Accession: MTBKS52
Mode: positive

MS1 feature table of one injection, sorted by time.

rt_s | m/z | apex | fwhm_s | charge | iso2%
379 | 112.019 | 3.1e1 | 15 | - | -
379 | 182.991 | 2.1e1 | 5 | - | -
379 | 100.014 | 8.1e0 | 2 | - | -
379 | 171.985 | 8.1e0 | 4 | - | -
381 | 110.021 | 2.0e1 | 8 | - | -
381 | 442.268 | 1.3e1 | 3 | - | -
381 | 115.968 | 1.1e1 | 5 | - | -
382 | 182.984 | 2.9e1 | 13 | - | -
382 | 112.965 | 6.1e0 | 4 | - | -
383 | 177.062 | 2.4e1 | 4 | - | -
383 | 281.225 | 1.0e1 | 4 | - | -
383 | 143.969 | 5.1e0 | 5 | - | -
383 | 824.291 | 3.9e1 | 2 | - | -
383 | 556.163 | 2.8e1 | 4 | - | -
384 | 879.150 | 7.1e0 | 4 | - | -
384 | 874.180 | 3.0e1 | 4 | - | -
385 | 171.997 | 1.3e1 | 3 | - | -
385 | 185.984 | 1.0e1 | 5 | - | -
385 | 156.968 | 7.1e0 | 4 | - | -
386 | 779.254 | 1.3e1 | 2 | - | -
386 | 258.893 | 8.1e0 | 5 | - | -
386 | 780.277 | 7.1e0 | 6 | - | -
386 | 600.352 | 5.1e0 | 6 | - | -
387 | 117.942 | 7.7e0 | 2 | - | -
388 | 419.102 | 2.8e1 | 6 | - | -
388 | 139.994 | 1.1e1 | 6 | - | -
388 | 155.003 | 3.7e1 | 3 | - | -
389 | 102.510 | 4.1e0 | 4 | - | -
390 | 100.511 | 1.3e1 | 6 | - | -
390 | 145.927 | 9.4e0 | 3 | - | -
390 | 114.972 | 1.1e1 | 5 | - | -
391 | 130.972 | 3.5e1 | 8 | - | -
391 | 171.999 | 1.1e1 | 5 | - | -
391 | 129.956 | 4.1e0 | 4 | - | -
392 | 241.890 | 1.0e1 | 4 | - | -
392 | 113.022 | 8.1e0 | 4 | - | -
392 | 145.970 | 5.1e0 | 3 | - | -
393 | 115.971 | 1.5e1 | 3 | - | -
394 | 169.983 | 1.1e1 | 5 | - | -
394 | 159.970 | 1.5e1 | 4 | - | -
395 | 102.020 | 8.0e0 | 5 | - | -
397 | 315.233 | 1.9e1 | 4 | - | -
397 | 158.005 | 1.3e1 | 7 | - | -
398 | 100.014 | 7.1e0 | 3 | - | -
398 | 149.950 | 7.1e0 | 5 | - | -
398 | 182.988 | 2.5e1 | 5 | - | -
398 | 275.882 | 4.1e0 | 4 | - | -
399 | 143.963 | 1.0e1 | 3 | - | -
400 | 151.956 | 5.1e0 | 3 | - | -
401 | 159.976 | 1.1e1 | 4 | - | -
401 | 391.283 | 4.1e0 | 5 | - | -
401 | 153.962 | 6.1e0 | 4 | - | -
402 | 130.970 | 4.2e1 | 16 | - | -
402 | 169.987 | 1.3e1 | 2 | - | -
403 | 100.511 | 1.8e1 | 7 | - | -
403 | 102.096 | 2.6e1 | 13 | - | -
403 | 111.988 | 1.6e1 | 3 | - | -
404 | 115.966 | 1.2e1 | 4 | - | -
405 | 186.961 | 2.8e1 | 5 | - | -
405 | 110.018 | 2.1e1 | 8 | - | -
405 | 100.513 | 1.3e1 | 5 | - | -
406 | 111.522 | 1.2e1 | 21 | - | -
406 | 102.133 | 5.1e0 | 6 | - | -
407 | 185.989 | 1.6e1 | 10 | - | -
407 | 143.965 | 9.1e0 | 4 | - | -
407 | 155.007 | 3.0e1 | 4 | - | -
407 | 142.964 | 1.0e1 | 6 | - | -
408 | 182.992 | 1.8e1 | 4 | - | -
408 | 114.971 | 1.0e1 | 6 | - | -
408 | 112.965 | 9.4e0 | 4 | - | -
408 | 149.957 | 8.1e0 | 10 | - | -
409 | 111.983 | 2.6e1 | 6 | - | -
409 | 126.962 | 7.1e0 | 3 | - | -
410 | 115.965 | 1.5e1 | 6 | - | -
410 | 102.032 | 8.0e0 | 7 | - | -
410 | 151.947 | 4.1e0 | 3 | - | -
411 | 201.009 | 1.9e1 | 4 | - | -
413 | 241.889 | 1.2e1 | 3 | - | -
413 | 117.959 | 6.1e0 | 6 | - | -
413 | 159.978 | 1.0e1 | 3 | - | -
414 | 303.887 | 6.5e0 | 6 | - | -
415 | 100.513 | 1.5e1 | 22 | - | -
416 | 201.009 | 2.0e1 | 4 | - | -
416 | 112.519 | 9.1e0 | 6 | - | -
416 | 149.955 | 6.1e0 | 4 | - | -
417 | 184.989 | 1.2e1 | 8 | - | -
418 | 112.966 | 1.0e1 | 6 | - | -
418 | 558.151 | 5.1e0 | 4 | - | -
419 | 140.996 | 9.0e0 | 4 | - | -
419 | 285.177 | 6.1e0 | 4 | - | -
420 | 315.241 | 4.1e0 | 4 | - | -
420 | 130.968 | 4.4e1 | 8 | - | -
421 | 142.965 | 1.0e1 | 6 | - | -
422 | 102.092 | 1.8e1 | 5 | - | -
422 | 145.934 | 1.0e1 | 6 | - | -
422 | 111.985 | 1.5e1 | 10 | - | -
422 | 169.980 | 1.1e1 | 12 | - | -
422 | 114.985 | 7.1e0 | 5 | - | -
422 | 130.010 | 7.1e0 | 3 | - | -
422 | 202.018 | 5.1e0 | 3 | - | -
423 | 185.991 | 1.9e1 | 5 | - | -
423 | 114.966 | 6.1e0 | 6 | - | -
424 | 130.971 | 3.7e1 | 5 | - | -
424 | 180.994 | 4.1e0 | 5 | - | -
425 | 241.888 | 8.1e0 | 5 | - | -
425 | 186.966 | 2.9e1 | 3 | - | -
425 | 102.095 | 2.0e1 | 5 | - | -
426 | 100.508 | 1.4e1 | 5 | - | -
426 | 332.090 | 3.3e1 | 3 | - | -
427 | 139.988 | 1.5e1 | 3 | - | -
427 | 184.994 | 1.1e1 | 7 | - | -
427 | 137.993 | 4.1e0 | 4 | - | -
428 | 374.295 | 3.5e1 | 2 | - | -
428 | 294.226 | 3.5e1 | 4 | - | -
428 | 383.157 | 3.6e1 | 4 | - | -
428 | 235.170 | 1.6e1 | 5 | - | -
429 | 186.961 | 3.2e1 | 5 | - | -
429 | 307.089 | 1.8e1 | 7 | - | -
429 | 367.186 | 1.2e1 | 3 | - | -
429 | 475.345 | 7.1e0 | 5 | - | -
429 | 100.015 | 6.1e0 | 9 | - | -
429 | 177.134 | 1.8e1 | 5 | - | -
429 | 115.968 | 1.6e1 | 9 | - | -
429 | 557.175 | 1.2e1 | 4 | - | -
430 | 676.239 | 7.1e0 | 4 | - | -
431 | 128.956 | 3.8e1 | 6 | - | -
431 | 130.967 | 3.5e1 | 8 | - | -
431 | 383.164 | 3.1e1 | 4 | - | -
432 | 159.991 | 6.1e0 | 4 | - | -
432 | 383.149 | 1.4e1 | 4 | - | -
432 | 140.995 | 4.1e0 | 3 | - | -
433 | 169.976 | 1.0e1 | 5 | - | -
433 | 125.975 | 5.8e0 | 4 | - | -
433 | 138.979 | 5.1e0 | 7 | - | -
433 | 351.224 | 2.7e1 | 2 | - | -
433 | 185.985 | 1.8e1 | 5 | - | -
433 | 102.034 | 7.1e0 | 4 | - | -
433 | 149.953 | 6.6e0 | 8 | - | -
434 | 155.001 | 3.4e1 | 6 | - | -
434 | 171.994 | 1.4e1 | 3 | - | -
434 | 143.965 | 1.2e1 | 6 | - | -
434 | 223.992 | 1.0e1 | 4 | - | -
434 | 102.092 | 1.7e1 | 8 | - | -
435 | 201.012 | 2.6e1 | 14 | - | -
435 | 115.971 | 1.3e1 | 5 | - | -
435 | 303.893 | 6.1e0 | 3 | - | -
435 | 675.215 | 5.1e0 | 4 | - | -
436 | 126.967 | 9.1e0 | 4 | - | -
436 | 155.006 | 3.7e1 | 13 | - | -
436 | 100.510 | 1.8e1 | 8 | - | -
436 | 112.961 | 1.1e1 | 6 | - | -
437 | 100.018 | 5.1e0 | 5 | - | -
438 | 111.983 | 2.2e1 | 5 | - | -
438 | 145.934 | 1.3e1 | 3 | - | -
438 | 130.971 | 4.6e1 | 27 | - | -
438 | 112.019 | 3.7e1 | 27 | - | -
438 | 143.961 | 1.2e1 | 7 | - | -
438 | 102.014 | 5.8e0 | 4 | - | -
439 | 113.017 | 6.1e0 | 7 | - | -
439 | 112.957 | 1.1e1 | 6 | - | -
439 | 142.966 | 1.0e1 | 6 | - | -
439 | 100.014 | 4.1e0 | 3 | - | -
440 | 115.964 | 1.8e1 | 4 | - | -
440 | 139.989 | 1.3e1 | 9 | - | -
440 | 110.020 | 2.2e1 | 15 | - | -
441 | 111.989 | 2.0e1 | 4 | - | -
441 | 140.999 | 8.1e0 | 4 | - | -
441 | 155.001 | 3.2e1 | 16 | - | -
441 | 527.168 | 2.6e1 | 4 | - | -
441 | 149.959 | 6.1e0 | 6 | - | -
441 | 137.970 | 5.1e0 | 5 | - | -
441 | 143.043 | 5.1e0 | 6 | - | -
443 | 151.951 | 4.1e0 | 5 | - | -
443 | 142.962 | 1.1e1 | 6 | - | -
443 | 140.994 | 7.1e0 | 4 | - | -
444 | 186.967 | 3.3e1 | 4 | - | -
444 | 158.004 | 8.5e0 | 3 | - | -
444 | 112.518 | 5.1e0 | 5 | - | -
445 | 185.988 | 1.3e1 | 4 | - | -
445 | 156.966 | 7.1e0 | 3 | - | -
446 | 114.974 | 8.7e0 | 4 | - | -
446 | 113.020 | 7.4e0 | 6 | - | -
446 | 115.966 | 1.5e1 | 4 | - | -
447 | 432.110 | 7.1e0 | 2 | - | -
447 | 112.522 | 7.1e0 | 4 | - | -
448 | 182.986 | 2.8e1 | 6 | - | -
448 | 147.121 | 2.5e1 | 7 | - | -
449 | 139.992 | 2.1e1 | 5 | - | -
449 | 285.073 | 1.4e1 | 3 | - | -
449 | 147.971 | 6.2e0 | 7 | - | -
449 | 123.117 | 5.5e0 | 3 | - | -
450 | 159.972 | 1.3e1 | 11 | - | -
451 | 115.971 | 1.5e1 | 4 | - | -
451 | 186.962 | 3.1e1 | 9 | - | -
451 | 102.092 | 2.2e1 | 7 | - | -
451 | 149.957 | 7.1e0 | 11 | - | -
452 | 113.013 | 4.1e0 | 4 | - | -
452 | 307.097 | 3.9e1 | 7 | - | -
452 | 213.153 | 1.4e1 | 5 | - | -
452 | 389.161 | 1.4e1 | 3 | - | -
